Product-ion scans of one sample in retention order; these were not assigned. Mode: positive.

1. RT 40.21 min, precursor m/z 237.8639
moz <- c(55.9396, 56.9666, 59.0539, 71.9511, 84.9587, 127.8819, 127.8886, 144.8934, 191.8584, 191.8741, 201.8901, 216.8642)
intensity <- c(4, 19, 19, 4, 100, 6, 17, 24, 21, 21, 28, 15)

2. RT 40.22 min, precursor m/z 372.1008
moz <- c(73.0475, 178.9655, 208.0340, 248.9801, 250.9642, 251.9709, 266.0120, 266.0243, 266.9994, 267.9977, 269.9765, 282.0526, 355.1146, 356.0686)
intensity <- c(23, 11, 10, 13, 20, 22, 21, 17, 62, 100, 12, 27, 11, 60)

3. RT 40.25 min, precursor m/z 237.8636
moz <- c(56.9659, 59.0488, 67.0555, 84.9616, 87.0427, 144.8898, 166.9043, 178.8735, 191.8566, 201.8920)
intensity <- c(24, 4, 16, 100, 9, 23, 9, 6, 47, 69)

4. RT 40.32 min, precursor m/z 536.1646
moz <- c(147.0679, 207.0288, 221.9635, 248.9799, 265.0247, 281.0539, 326.9503, 326.9752, 341.0133, 415.0286, 503.0801, 503.1020, 519.1404, 536.1642)
intensity <- c(20, 16, 12, 9, 19, 100, 9, 19, 16, 34, 5, 7, 11, 15)

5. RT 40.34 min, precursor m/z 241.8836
moz <- c(55.9371, 56.9418, 56.9484, 72.9369, 84.9574, 97.9688, 100.9316, 141.9568, 144.9582, 156.8667, 172.8558, 172.8628, 200.8576, 213.8920)
intensity <- c(39, 16, 24, 45, 9, 100, 5, 78, 15, 12, 6, 38, 14, 9)

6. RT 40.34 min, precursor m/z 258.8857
moz <- c(55.9396, 127.8632, 139.8642, 141.9520, 143.8550, 143.8647, 144.8676, 158.9727, 160.8689, 171.8535, 171.8674, 177.8566, 189.8638, 199.8618)
intensity <- c(58, 100, 54, 24, 60, 16, 98, 17, 17, 72, 36, 24, 19, 32)

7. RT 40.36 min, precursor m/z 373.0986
moz <- c(73.0487, 75.0474, 223.8029, 224.9313, 250.9768, 252.9610, 258.8517, 267.0029, 267.9916, 268.9902, 269.0024, 270.9760, 287.0107, 357.0686)
intensity <- c(20, 24, 28, 18, 39, 100, 20, 33, 15, 60, 20, 20, 26, 52)

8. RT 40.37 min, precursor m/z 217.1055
moz <- c(55.0564, 55.9345, 57.0731, 69.0686, 70.9597, 72.9388, 89.9400, 127.8614, 144.0824, 155.0681, 157.9628, 217.1052)
intensity <- c(4, 33, 7, 8, 4, 21, 28, 16, 23, 12, 6, 100)

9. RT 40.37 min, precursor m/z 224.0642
moz <- c(67.9359, 84.9381, 84.9582, 96.9416, 97.9698, 119.0003, 119.9991, 137.9653, 141.9317, 161.9456, 165.9834, 176.9826, 192.0007, 208.0332)
intensity <- c(10, 13, 19, 26, 12, 8, 10, 20, 13, 14, 12, 8, 93, 100)

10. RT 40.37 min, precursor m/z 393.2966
moz <- c(121.0318, 149.0178, 149.0283, 150.0229, 150.0309, 151.0291, 156.8831, 167.0360, 214.8322, 244.8255, 258.8404, 302.8188, 393.2971)
intensity <- c(3, 7, 6, 19, 5, 2, 6, 2, 9, 2, 10, 22, 100)

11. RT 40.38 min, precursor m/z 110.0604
moz <- c(51.9405, 55.9365, 56.9669, 65.0413, 67.0431, 67.0517, 67.9377, 68.9948, 72.9380, 81.9383, 82.0643, 92.0450, 92.0531, 93.0524)
intensity <- c(12, 100, 11, 6, 16, 6, 19, 8, 11, 82, 4, 7, 15, 4)

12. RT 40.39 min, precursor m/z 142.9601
moz <- c(55.9371, 55.9442, 56.9442, 57.9454, 60.9885, 71.9314, 71.9517, 72.9363, 73.9399, 74.9383, 84.9622, 100.9341, 101.9530, 102.0133)
intensity <- c(20, 27, 59, 23, 100, 14, 17, 28, 14, 14, 32, 17, 14, 17)

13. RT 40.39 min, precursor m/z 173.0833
moz <- c(55.9366, 56.9456, 60.9908, 62.9827, 69.0461, 72.9382, 76.0247, 87.9201, 88.0173, 90.9040, 90.9735, 103.0347, 131.9287, 173.0821)
intensity <- c(19, 5, 3, 6, 3, 10, 3, 4, 3, 100, 4, 5, 16, 7)

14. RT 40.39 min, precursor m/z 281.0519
moz <- c(55.9355, 56.9700, 84.9607, 127.8814, 143.8598, 149.0248, 150.0286, 151.0292, 191.0084, 194.8912, 201.8889, 239.9947, 248.9853, 281.0544)
intensity <- c(3, 24, 43, 18, 14, 39, 7, 47, 22, 11, 100, 25, 32, 20)

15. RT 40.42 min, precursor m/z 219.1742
moz <- c(55.9391, 56.9438, 56.9693, 72.9403, 77.0437, 84.9590, 97.9708, 113.9655, 115.9739, 119.0907, 172.8605, 203.1501, 219.1718)
intensity <- c(7, 22, 4, 25, 8, 20, 38, 15, 5, 8, 19, 55, 100)

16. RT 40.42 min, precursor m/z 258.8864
moz <- c(55.9390, 69.0733, 111.8725, 125.8930, 127.8685, 142.8966, 143.8544, 143.8642, 144.8712, 171.8542, 177.8552, 199.8639, 204.9675, 217.8648)
intensity <- c(40, 9, 9, 13, 48, 10, 22, 17, 24, 100, 11, 32, 16, 21)

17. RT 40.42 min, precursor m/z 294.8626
moz <- c(55.9383, 84.9612, 127.8641, 143.8569, 144.8642, 160.8640, 162.8300, 172.8593, 173.8617, 188.8588, 195.8278, 207.0356, 207.8265, 217.8544)
intensity <- c(33, 16, 33, 42, 68, 15, 77, 18, 23, 21, 16, 39, 64, 100)

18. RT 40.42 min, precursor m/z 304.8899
moz <- c(72.9403, 111.8680, 127.8649, 143.8557, 144.8674, 171.8683, 172.8560, 173.8518, 173.8630, 188.8661, 204.8877, 217.8577, 235.8686, 263.8681)
intensity <- c(11, 16, 59, 81, 73, 13, 45, 13, 36, 17, 11, 100, 23, 29)

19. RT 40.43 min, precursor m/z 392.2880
moz <- c(57.0716, 140.9212, 149.0211, 150.0278, 258.8459)
intensity <- c(4, 6, 100, 57, 36)

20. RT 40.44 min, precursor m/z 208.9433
moz <- c(55.9403, 56.9447, 56.9660, 71.9307, 72.9385, 84.9593, 122.0680, 127.8614, 132.9051, 149.9064)
intensity <- c(8, 8, 8, 9, 17, 6, 15, 4, 100, 33)

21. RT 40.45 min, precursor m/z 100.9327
moz <- c(55.0601, 55.9371, 56.9681, 59.0525, 59.9324, 61.9285, 71.9296, 72.9364, 80.0573)
intensity <- c(5, 70, 13, 15, 39, 7, 12, 100, 9)

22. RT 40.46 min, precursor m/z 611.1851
moz <- c(221.0782, 266.0139, 266.9962, 267.9915, 281.0394, 281.0473, 282.0463, 327.9780, 355.0673, 355.0825, 356.0660, 356.0874, 402.0019, 611.1815)
intensity <- c(62, 24, 27, 20, 10, 16, 31, 11, 37, 41, 84, 12, 23, 100)

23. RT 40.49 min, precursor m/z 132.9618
moz <- c(55.9371, 56.0540, 58.9659, 60.9884, 62.9837, 72.9396, 72.9473, 73.9332, 74.9341, 86.0999, 90.9061, 90.9197, 90.9769, 91.9016)
intensity <- c(27, 19, 20, 25, 72, 22, 11, 17, 100, 12, 58, 18, 37, 37)

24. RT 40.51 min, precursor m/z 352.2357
moz <- c(55.9364, 84.9585, 177.8585, 282.1631, 290.9252, 292.8505, 352.2400)
intensity <- c(4, 9, 11, 24, 10, 7, 100)

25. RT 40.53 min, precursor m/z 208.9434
moz <- c(55.9338, 57.9383, 70.0726, 72.9374, 132.9055, 143.8631, 149.9077, 167.9135, 177.9187, 181.0980, 193.0005)
intensity <- c(6, 3, 13, 13, 100, 5, 65, 20, 10, 15, 11)

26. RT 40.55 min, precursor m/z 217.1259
moz <- c(55.0573, 55.9392, 72.9390, 74.9310, 89.9428, 100.9283, 127.0959, 128.0607, 142.0668, 155.0699, 157.9647, 170.8693, 199.1052, 217.1259)
intensity <- c(37, 70, 49, 53, 21, 40, 40, 23, 21, 100, 51, 23, 69, 69)

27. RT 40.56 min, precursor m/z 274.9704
moz <- c(55.9366, 72.9388, 84.9597, 126.9487, 141.8577, 185.9616, 186.9704, 190.9160, 192.9392, 197.0027, 202.0563, 214.9218, 215.9232, 233.9382)
intensity <- c(56, 41, 53, 94, 47, 51, 30, 30, 55, 31, 100, 64, 32, 40)

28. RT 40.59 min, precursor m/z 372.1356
moz <- c(73.0489, 74.0478, 111.0412, 223.9381, 249.9892, 250.9676, 251.9692, 266.9985, 268.0007, 282.0414, 282.0552, 355.0822, 356.0517, 356.0728)
intensity <- c(38, 10, 10, 20, 28, 33, 60, 57, 100, 18, 26, 9, 11, 51)

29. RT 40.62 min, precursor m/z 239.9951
moz <- c(70.9626, 72.9383, 82.9587, 84.9587, 110.9570, 118.0584, 124.9678, 127.8833, 134.8914, 152.9633, 155.0150, 170.9748, 193.8513, 198.9644)
intensity <- c(37, 100, 63, 73, 35, 30, 53, 37, 32, 96, 27, 54, 31, 59)

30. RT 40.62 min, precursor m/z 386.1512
moz <- c(84.9652, 105.0383, 140.9139, 152.0653, 172.8613, 214.9044, 214.9213, 217.8689, 267.9475, 298.8909, 307.8701, 341.0900, 341.1102, 386.1550)
intensity <- c(14, 26, 24, 13, 71, 15, 37, 30, 25, 26, 27, 100, 79, 10)

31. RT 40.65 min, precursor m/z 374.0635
moz <- c(73.0493, 74.0502, 84.9584, 156.8896, 251.9744, 252.9624, 268.9856, 269.0026, 269.9978, 282.0488, 284.0433, 284.0565, 358.0571, 358.0860)
intensity <- c(41, 34, 25, 24, 31, 79, 16, 34, 100, 16, 22, 59, 70, 36)

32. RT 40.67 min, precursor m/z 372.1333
moz <- c(73.0483, 74.0488, 223.9342, 248.9870, 249.9854, 250.9684, 251.9664, 265.0191, 266.0188, 266.9992, 268.0005, 282.0508, 355.1096, 356.0690)
intensity <- c(29, 8, 8, 8, 16, 20, 41, 5, 9, 40, 100, 19, 5, 55)

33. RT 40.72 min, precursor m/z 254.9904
moz <- c(55.9395, 72.9390, 98.9743, 110.9749, 113.9621, 132.9023, 133.1011, 133.9133, 140.0556, 150.9120, 165.9019, 168.0002, 195.9040, 195.9159)
intensity <- c(26, 69, 26, 51, 58, 85, 30, 97, 30, 32, 33, 100, 36, 41)

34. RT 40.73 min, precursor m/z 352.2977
moz <- c(71.0844, 72.9408, 74.1013, 82.9892, 84.9611, 99.0483, 149.0308, 188.9189, 212.0836, 218.8601, 251.8596, 279.0906, 282.1602, 304.9218)
intensity <- c(10, 7, 13, 19, 14, 12, 11, 8, 8, 17, 14, 10, 100, 10)

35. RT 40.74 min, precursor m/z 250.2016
moz <- c(84.9610, 116.9240, 118.9171, 132.9034, 144.9108, 149.9035, 149.9086, 150.9143, 162.9056, 167.9169, 188.9076, 190.9062, 190.9355, 208.9178)
intensity <- c(70, 15, 45, 100, 38, 37, 43, 17, 70, 46, 100, 64, 57, 51)

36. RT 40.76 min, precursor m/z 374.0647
moz <- c(73.0487, 74.0476, 98.9820, 174.9961, 250.9757, 251.9921, 253.9653, 267.0002, 268.0005, 268.9839, 269.0007, 269.9961, 314.8176, 358.0661)
intensity <- c(24, 25, 23, 17, 18, 22, 26, 21, 20, 29, 35, 100, 15, 41)

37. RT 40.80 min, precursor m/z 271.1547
moz <- c(55.9376, 56.9453, 72.9376, 81.0682, 84.9618, 97.9692, 141.9605, 155.8604, 172.8578, 224.9216, 229.8285, 229.8603, 252.9150, 271.1545)
intensity <- c(77, 58, 39, 38, 57, 53, 81, 51, 34, 100, 39, 44, 36, 96)

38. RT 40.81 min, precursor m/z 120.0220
moz <- c(55.9374, 56.9713, 57.9394, 59.0530, 60.9884, 65.0415, 71.9312, 72.9419, 74.9358, 78.0341, 78.9556, 79.9426, 91.0518, 103.0562)
intensity <- c(33, 8, 7, 12, 100, 15, 11, 6, 5, 8, 6, 11, 10, 7)

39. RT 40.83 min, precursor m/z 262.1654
moz <- c(55.9379, 56.9428, 71.9292, 72.9376, 84.9597, 100.9300, 114.9506, 126.9475, 127.8862, 141.9620, 142.9471, 168.9535, 203.1249, 206.0807)
intensity <- c(92, 49, 24, 67, 100, 36, 52, 27, 30, 23, 25, 27, 20, 20)

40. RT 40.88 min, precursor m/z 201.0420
moz <- c(55.9374, 56.9447, 70.9599, 71.9321, 72.9378, 97.9692, 100.9330, 100.9707, 115.0539, 128.0610, 128.9539, 141.9589, 144.9611, 183.0899)
intensity <- c(46, 100, 8, 5, 32, 89, 20, 15, 6, 5, 9, 38, 6, 11)

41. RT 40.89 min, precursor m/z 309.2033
moz <- c(84.9570, 115.8625, 128.8920, 141.9573, 143.8548, 144.8648, 147.8540, 160.8592, 172.8603, 173.9710, 201.8807, 204.8990, 220.8696, 221.8670)
intensity <- c(63, 29, 34, 99, 36, 100, 36, 53, 70, 31, 38, 64, 26, 27)

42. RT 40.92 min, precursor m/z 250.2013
moz <- c(72.9380, 84.9595, 100.9265, 118.9187, 132.9044, 144.9175, 146.9164, 149.9069, 162.9084, 167.9134, 177.9128, 188.9062, 190.9346, 208.9049)
intensity <- c(27, 35, 25, 33, 84, 50, 26, 79, 51, 44, 29, 100, 55, 26)

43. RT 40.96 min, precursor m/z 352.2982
moz <- c(55.9338, 82.9889, 84.9609, 98.9784, 132.9033, 174.8776, 180.0810, 188.9091, 196.8673, 202.8846, 203.0173, 212.0794, 264.8276, 282.1600)
intensity <- c(13, 41, 13, 14, 12, 14, 14, 19, 14, 15, 15, 35, 11, 100)

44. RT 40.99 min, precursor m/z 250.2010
moz <- c(55.9369, 84.9616, 100.9286, 118.9183, 132.9024, 134.9137, 144.9167, 149.9047, 150.9155, 162.9021, 167.9178, 188.9050, 190.9360, 208.9114)
intensity <- c(17, 31, 26, 26, 92, 28, 34, 100, 28, 38, 34, 98, 20, 54)

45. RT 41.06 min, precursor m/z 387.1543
moz <- c(156.8915, 170.9030, 215.0204, 253.9158, 256.9525, 287.1440, 297.9026, 300.8291, 327.0680, 327.8288, 327.8492, 342.0882, 342.1079, 346.0276)
intensity <- c(36, 49, 30, 30, 100, 42, 54, 43, 83, 30, 30, 62, 38, 31)

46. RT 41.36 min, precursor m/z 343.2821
moz <- c(71.0896, 84.9590, 101.0244, 119.0296, 168.9559, 170.9723, 172.8671, 180.9761, 181.9584, 182.9967, 196.0615, 215.7911, 252.9732, 312.9978)
intensity <- c(37, 31, 100, 46, 19, 24, 24, 42, 35, 25, 21, 22, 41, 20)

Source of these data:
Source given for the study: vinegar
MS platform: Agilent 5977B,  TripleTOF5600
Material: commercial vinegar
Project: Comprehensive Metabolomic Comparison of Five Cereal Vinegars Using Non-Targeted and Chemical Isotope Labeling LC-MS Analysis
